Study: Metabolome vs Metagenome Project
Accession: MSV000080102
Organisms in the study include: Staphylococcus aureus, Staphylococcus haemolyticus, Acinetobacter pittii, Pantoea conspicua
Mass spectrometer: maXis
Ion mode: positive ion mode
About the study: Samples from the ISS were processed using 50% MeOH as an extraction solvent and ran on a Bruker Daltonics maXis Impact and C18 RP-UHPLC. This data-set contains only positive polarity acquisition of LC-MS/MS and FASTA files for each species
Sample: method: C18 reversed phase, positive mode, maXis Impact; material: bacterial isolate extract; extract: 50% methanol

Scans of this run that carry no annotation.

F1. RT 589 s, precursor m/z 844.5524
<mz>117.0865 239.2997 284.8064 285.8054 355.2196 389.2376 482.7977 636.3641 670.9268 844.5527</mz>
<I>17.67 11.83 24.83 17.50 10.83 10.83 11.33 10.50 11.00 100.00</I>

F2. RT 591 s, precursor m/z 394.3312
<mz>133.0822 134.0908 135.0959 251.1562 313.1910 322.2406 323.2450 324.2491 379.2950 394.3309</mz>
<I>0.76 19.81 2.97 0.82 1.22 3.60 3.79 1.31 1.01 100.00</I>

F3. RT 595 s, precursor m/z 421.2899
<mz>120.0717 146.9845 249.9250 309.1720 339.1504 350.0361 365.2295 366.2277 381.2715 421.2881</mz>
<I>12.88 16.22 11.46 23.46 14.64 11.64 91.55 16.41 13.93 100.00</I>

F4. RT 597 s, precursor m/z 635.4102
<mz>108.9588 140.0612 164.9123 184.8790 203.0355 271.9659 327.2174 334.8015 633.4017 635.4081</mz>
<I>11.87 11.37 11.04 12.37 17.22 11.54 11.04 12.21 24.74 100.00</I>

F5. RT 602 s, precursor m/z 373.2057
<mz>86.0881 151.1364 153.0486 157.0511 161.0901 171.1116 186.8764 325.1970 371.1833 373.2031</mz>
<I>51.03 49.63 52.43 44.75 55.23 48.93 44.05 90.90 45.45 100.00</I>

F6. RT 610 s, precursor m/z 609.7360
<mz>158.1063 196.1026 197.0167 271.0282 291.2101 301.1380 329.2526 351.2177 423.9714 609.7369</mz>
<I>15.52 18.14 16.22 15.75 15.52 16.47 15.52 15.52 15.52 100.00</I>

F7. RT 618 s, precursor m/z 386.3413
<mz>107.0928 114.0955 149.0938 165.9518 190.1676 191.1063 239.1038 268.0999 384.3212 386.3392</mz>
<I>8.82 10.67 9.53 9.81 11.80 9.11 11.95 9.39 14.51 100.00</I>

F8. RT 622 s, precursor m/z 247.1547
<mz>84.0394 124.0818 125.0866 125.9075 130.0611 136.0779 148.0812 149.0875 165.0983 185.0976</mz>
<I>11.00 100.00 9.31 8.80 12.18 10.83 27.08 8.63 9.31 10.49</I>

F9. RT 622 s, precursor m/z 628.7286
<mz>118.0852 313.1896 332.1955 379.7297 389.2308 467.2852 563.3484 612.3854 626.3116 628.7282</mz>
<I>10.33 16.93 10.19 11.05 11.48 10.04 13.49 14.78 10.19 100.00</I>

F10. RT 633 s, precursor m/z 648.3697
<mz>117.0992 331.1653 343.1824 380.7045 383.1925 415.0681 504.2751 564.3027 622.5027 648.3713</mz>
<I>12.24 13.53 19.16 17.55 12.56 16.10 12.40 12.40 12.71 100.00</I>

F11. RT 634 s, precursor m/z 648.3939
<mz>117.0799 186.1059 444.1186 466.2577 467.2650 496.2913 511.2997 525.3113 583.8527 648.3931</mz>
<I>10.74 7.85 8.59 8.49 9.99 9.99 8.12 12.69 8.59 100.00</I>

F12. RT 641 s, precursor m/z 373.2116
<mz>81.0643 132.9808 149.0819 256.0905 325.1590 325.1953 326.1993 327.1591 327.2099 371.2008</mz>
<I>28.50 29.50 32.01 29.00 43.02 36.51 47.52 30.52 100.00 55.52</I>

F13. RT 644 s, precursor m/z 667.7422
<mz>184.9634 186.1134 313.2098 327.2028 467.2723 505.3053 545.3173 563.3358 664.2967 667.7428</mz>
<I>10.28 11.23 11.10 12.99 15.70 13.39 13.54 10.28 11.50 100.00</I>

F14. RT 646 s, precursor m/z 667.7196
<mz>47.9906 90.9686 101.0900 233.1469 255.1244 255.1498 313.1685 322.1782 505.2818 667.7184</mz>
<I>5.01 5.29 5.97 5.35 7.62 5.35 9.06 5.29 8.44 100.00</I>

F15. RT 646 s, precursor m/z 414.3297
<mz>82.9377 105.0596 119.0720 178.8851 200.1762 201.0350 277.1198 341.1276 411.4302 414.3313</mz>
<I>8.21 7.50 12.66 8.33 7.03 9.97 7.15 7.50 7.50 100.00</I>

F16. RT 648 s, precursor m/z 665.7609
<mz>170.9993 343.2033 389.2223 409.2035 409.2440 438.2601 467.2772 496.2951 563.3402 622.3701</mz>
<I>82.52 61.52 72.71 62.26 58.74 100.00 71.34 64.36 59.42 62.94</I>

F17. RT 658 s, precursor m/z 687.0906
<mz>115.0677 117.0814 380.2265 447.2689 487.7804 496.2991 563.3489 600.0275 685.3891 687.0930</mz>
<I>8.31 14.16 9.71 9.96 6.75 6.67 7.57 7.74 69.63 100.00</I>

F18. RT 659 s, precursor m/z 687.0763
<mz>99.0707 117.0799 157.1002 186.1062 194.9843 467.2665 564.3259 621.3536 685.3745 687.0745</mz>
<I>7.82 10.89 5.94 7.89 8.10 5.52 9.01 8.24 61.18 100.00</I>

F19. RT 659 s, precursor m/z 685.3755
<mz>117.0772 187.1154 233.1505 389.2171 408.2336 409.2214 447.2447 546.3334 621.3777 685.3766</mz>
<I>13.07 13.39 14.83 31.10 18.02 18.66 19.30 13.23 18.18 100.00</I>

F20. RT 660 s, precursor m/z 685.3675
<mz>117.0797 168.0936 178.9488 384.8897 429.2391 496.2738 612.3389 632.7159 679.4027 685.3690</mz>
<I>21.94 16.09 20.10 14.81 15.36 17.37 18.29 17.92 15.54 100.00</I>

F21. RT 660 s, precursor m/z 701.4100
<mz>134.0699 158.9509 186.1081 283.0905 345.1964 453.7543 652.3466 671.2313 686.7289 701.4105</mz>
<I>23.82 38.64 23.46 24.18 24.18 27.81 26.37 24.54 23.10 100.00</I>

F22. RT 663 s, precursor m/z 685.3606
<mz>116.1143 342.1893 380.2072 389.2096 409.2224 447.2453 496.2900 505.2861 676.3112 685.3701</mz>
<I>26.66 26.66 40.99 34.01 41.33 38.33 33.01 59.67 25.34 100.00</I>

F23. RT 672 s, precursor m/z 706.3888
<mz>133.0919 313.1545 351.6873 380.6978 389.2034 447.2491 675.1264 704.1124 704.6555 706.3893</mz>
<I>6.71 9.62 6.55 11.48 13.75 8.08 7.44 6.63 7.44 100.00</I>

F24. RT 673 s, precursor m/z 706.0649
<mz>175.1151 438.7321 467.2444 525.2637 554.3204 621.3438 703.3938 703.6277 704.4492 706.0620</mz>
<I>13.12 8.62 8.23 7.38 7.22 7.22 9.86 11.03 9.09 100.00</I>

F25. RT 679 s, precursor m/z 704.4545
<mz>184.9639 273.1586 389.2242 409.2425 467.7906 505.3160 525.8288 554.3387 621.3735 679.4264</mz>
<I>59.47 61.38 82.28 86.08 68.36 62.01 79.10 63.92 100.00 70.90</I>

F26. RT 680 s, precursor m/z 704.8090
<mz>175.1287 233.1466 371.2255 429.2630 467.2973 467.7962 481.5451 487.2986 496.3114 621.3973</mz>
<I>100.00 72.18 92.19 86.09 98.30 98.30 73.92 75.66 82.61 77.40</I>

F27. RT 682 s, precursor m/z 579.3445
<mz>148.9804 174.0465 343.2145 345.1964 373.2266 440.0577 576.3691 576.4083 577.3192 579.3414</mz>
<I>8.69 9.63 8.15 10.30 8.15 8.29 8.15 8.15 8.96 100.00</I>

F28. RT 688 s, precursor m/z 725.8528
<mz>221.0065 313.2027 389.2609 438.3150 466.3099 496.3434 497.3439 525.3674 551.3750 725.8561</mz>
<I>12.98 11.33 18.58 16.16 10.31 22.66 11.96 15.90 10.69 100.00</I>

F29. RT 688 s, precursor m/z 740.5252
<mz>179.1273 375.2372 433.2897 436.7266 489.8403 545.8851 696.2529 722.0172 723.1555 740.5277</mz>
<I>13.16 14.05 13.16 13.88 18.92 13.88 13.70 14.23 14.95 100.00</I>

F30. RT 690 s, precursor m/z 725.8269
<mz>115.0755 331.2010 380.2472 438.2843 535.3267 583.3876 584.3840 679.4623 685.4349 725.8240</mz>
<I>7.57 6.95 6.53 8.40 6.25 9.03 8.20 7.15 8.54 100.00</I>

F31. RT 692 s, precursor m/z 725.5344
<mz>87.0465 186.1362 342.2434 351.2390 389.2709 409.2847 438.3163 447.3110 641.4594 725.5319</mz>
<I>5.27 6.15 5.71 8.51 5.99 5.99 6.04 7.41 8.02 100.00</I>

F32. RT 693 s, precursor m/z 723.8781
<mz>175.1432 389.2696 409.2895 438.3078 467.3351 467.8348 497.3469 554.4055 583.9246 707.4902</mz>
<I>66.16 100.00 51.03 90.62 54.15 52.10 51.56 55.71 53.66 53.12</I>

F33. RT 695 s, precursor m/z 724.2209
<mz>115.0830 255.1728 342.7408 351.2420 409.2869 438.3096 485.3310 505.3665 621.4460 707.5201</mz>
<I>70.80 68.60 67.14 78.81 96.34 76.66 73.73 100.00 66.41 85.40</I>

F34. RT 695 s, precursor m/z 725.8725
<mz>175.1437 221.0110 389.2688 409.2877 409.7911 438.8085 447.3148 563.4189 680.4762 725.8685</mz>
<I>3.34 3.96 5.91 5.98 5.11 8.07 6.47 4.76 4.42 100.00</I>

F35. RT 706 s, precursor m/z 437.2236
<mz>131.0938 151.0848 163.0113 184.9950 255.0798 289.1545 299.1685 389.9286 435.2693 437.2245</mz>
<I>11.71 15.88 19.57 11.71 10.87 12.04 11.54 11.87 20.40 100.00</I>

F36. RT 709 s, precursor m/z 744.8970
<mz>184.9005 351.2584 409.3008 435.3234 438.3126 467.3534 496.3720 525.3839 621.4682 744.8952</mz>
<I>6.99 9.65 8.66 6.76 8.97 9.88 8.66 8.82 7.37 100.00</I>

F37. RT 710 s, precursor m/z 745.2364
<mz>327.2448 380.2881 380.7809 389.2830 409.2992 438.8271 467.8586 525.3992 680.4984 745.2346</mz>
<I>7.54 11.79 9.36 11.11 9.74 13.62 9.59 8.98 7.76 100.00</I>

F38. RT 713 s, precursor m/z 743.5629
<mz>117.0993 371.2649 409.2897 438.3149 447.3239 467.3279 467.3521 496.3594 505.3546 525.8794</mz>
<I>51.42 57.13 100.00 75.98 61.13 94.87 58.84 55.42 53.12 69.73</I>

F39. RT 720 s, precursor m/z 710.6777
<mz>273.1845 409.2349 438.7593 447.2637 467.2802 525.3096 554.3331 554.8451 707.4421 710.6719</mz>
<I>13.90 17.38 14.70 14.06 14.06 16.59 14.86 13.90 14.38 100.00</I>

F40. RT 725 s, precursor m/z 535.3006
<mz>162.9910 191.1069 230.0582 233.0670 281.1168 284.8018 301.1940 312.9965 471.3258 535.2991</mz>
<I>18.40 11.69 12.07 20.69 14.17 12.65 18.97 12.45 13.02 100.00</I>

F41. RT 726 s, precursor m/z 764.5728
<mz>157.1164 371.2588 389.2680 409.2819 410.8064 497.3740 525.3809 760.5809 762.8250 764.5687</mz>
<I>13.82 12.50 9.01 10.70 9.86 9.50 12.26 10.94 9.50 100.00</I>

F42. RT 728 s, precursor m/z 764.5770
<mz>175.1459 313.2164 389.2859 391.2520 438.3110 468.3460 615.7751 648.7985 737.5567 764.5787</mz>
<I>17.03 12.26 11.43 12.38 12.74 10.00 11.19 10.00 10.24 100.00</I>

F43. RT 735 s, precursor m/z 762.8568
<mz>186.1231 351.2191 371.2332 389.2512 438.2820 438.7875 467.8123 496.8185 554.3528 641.9324</mz>
<I>74.76 57.62 53.32 52.88 55.22 85.69 66.65 100.00 55.22 49.05</I>

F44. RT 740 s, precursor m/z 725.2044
<mz>157.0979 177.1118 424.0094 453.9557 467.7864 496.3163 505.3009 679.4256 710.4510 725.2076</mz>
<I>39.46 47.28 33.61 37.13 39.46 36.35 34.79 71.12 33.22 100.00</I>

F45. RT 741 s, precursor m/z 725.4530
<mz>278.9235 380.2313 409.2528 438.2615 525.8334 554.8597 583.8656 670.4244 721.9407 725.4536</mz>
<I>13.48 20.07 20.21 15.36 17.71 15.05 20.07 24.29 17.55 100.00</I>

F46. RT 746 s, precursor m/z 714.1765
<mz>117.0839 409.2301 438.2607 495.2847 552.2917 604.3817 710.4064 710.6746 711.1747 714.1740</mz>
<I>44.32 30.21 29.94 29.36 26.54 25.42 35.31 33.32 30.79 100.00</I>

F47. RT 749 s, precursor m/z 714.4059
<mz>374.2000 380.2133 409.2263 518.9530 583.3429 612.3510 710.9100 711.3424 712.3628 714.4163</mz>
<I>24.94 33.02 24.01 23.09 28.40 30.25 26.55 25.39 26.10 100.00</I>

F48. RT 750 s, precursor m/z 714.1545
<mz>186.1080 409.2239 467.7462 525.2909 525.8038 583.3438 591.0170 699.6321 711.1600 714.1586</mz>
<I>25.42 34.72 28.71 28.52 23.14 21.69 21.69 25.20 26.03 100.00</I>

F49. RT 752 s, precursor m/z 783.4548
<mz>117.0842 380.2117 389.2242 437.7368 462.5117 467.2498 496.2634 755.9167 759.7473 783.4500</mz>
<I>10.21 21.56 9.69 11.86 10.34 18.37 15.56 9.69 9.69 100.00</I>

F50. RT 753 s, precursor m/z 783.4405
<mz>117.0781 157.1163 438.2379 438.7408 496.2615 505.2641 612.3315 612.8397 727.3961 783.4396</mz>
<I>12.96 13.77 14.71 13.90 15.39 20.25 13.63 14.71 13.23 100.00</I>

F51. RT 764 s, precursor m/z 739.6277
<mz>117.0704 371.1843 408.6686 467.2381 496.2547 505.2502 724.8600 736.1121 736.6184 739.6259</mz>
<I>25.42 19.84 17.77 19.63 21.48 27.49 25.00 29.54 29.54 100.00</I>

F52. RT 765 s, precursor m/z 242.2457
<mz>74.9244 74.9554 100.0948 110.0771 130.1356 134.0525 142.1362 160.0634 215.0871 242.2456</mz>
<I>10.20 8.97 37.26 9.58 8.97 8.97 100.00 9.89 10.36 44.36</I>

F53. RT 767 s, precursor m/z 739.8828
<mz>115.0595 186.0921 371.1802 409.2096 438.7206 467.7356 547.7545 670.8599 736.3772 739.8884</mz>
<I>35.75 31.83 29.13 53.47 30.34 31.23 35.75 28.54 36.34 100.00</I>

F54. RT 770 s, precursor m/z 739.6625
<mz>447.2420 467.2605 496.2753 496.7680 513.2855 554.3150 583.3282 736.4185 736.6512 739.6656</mz>
<I>17.91 22.13 17.40 19.76 13.68 20.43 16.55 23.99 17.40 100.00</I>

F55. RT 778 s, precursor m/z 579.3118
<mz>233.0054 271.1321 276.9898 297.0350 327.2086 354.2348 374.2149 523.5248 576.3788 579.3118</mz>
<I>17.75 15.00 14.75 16.25 23.75 20.25 15.25 14.50 15.50 100.00</I>

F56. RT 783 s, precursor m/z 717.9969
<mz>221.0016 467.8198 496.3274 554.8790 612.4114 641.9622 713.9899 714.4994 716.1641 717.9928</mz>
<I>29.21 26.68 34.31 29.21 34.94 29.21 31.75 37.46 26.03 100.00</I>

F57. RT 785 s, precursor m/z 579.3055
<mz>184.9712 210.0346 227.0854 252.0547 255.0428 327.2310 373.2064 390.1840 421.2296 579.3078</mz>
<I>8.42 8.72 8.57 9.47 17.90 11.28 9.92 8.87 8.72 100.00</I>

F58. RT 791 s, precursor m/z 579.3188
<mz>91.9739 143.9492 149.1034 161.0077 255.0452 354.2688 393.1850 399.1199 436.1067 579.3194</mz>
<I>13.13 11.63 13.70 12.57 17.08 12.57 13.70 13.13 11.63 100.00</I>

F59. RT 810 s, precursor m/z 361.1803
<mz>109.0582 122.1013 158.9798 163.0100 215.0717 227.0477 267.1563 314.2289 317.2492 361.1812</mz>
<I>12.72 11.56 16.96 10.79 11.37 10.98 10.98 10.79 12.72 100.00</I>

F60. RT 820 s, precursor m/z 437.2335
<mz>173.0045 176.0063 209.0300 214.0612 240.1453 327.2569 369.2444 373.2511 408.1487 437.2361</mz>
<I>9.72 10.19 10.03 10.35 9.25 11.60 9.72 10.66 15.67 100.00</I>

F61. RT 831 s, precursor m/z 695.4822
<mz>158.9666 293.6792 380.2474 431.2862 496.3288 507.6676 547.3655 547.6957 577.0633 695.4724</mz>
<I>21.83 19.29 32.23 22.84 19.54 19.29 19.29 23.35 21.57 100.00</I>

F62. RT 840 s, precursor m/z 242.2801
<mz>100.1099 128.1401 131.1599 139.0782 142.1565 143.1586 169.0679 184.2037 186.2192 242.2809</mz>
<I>26.05 8.14 7.31 5.30 88.13 10.91 5.23 35.13 51.51 100.00</I>
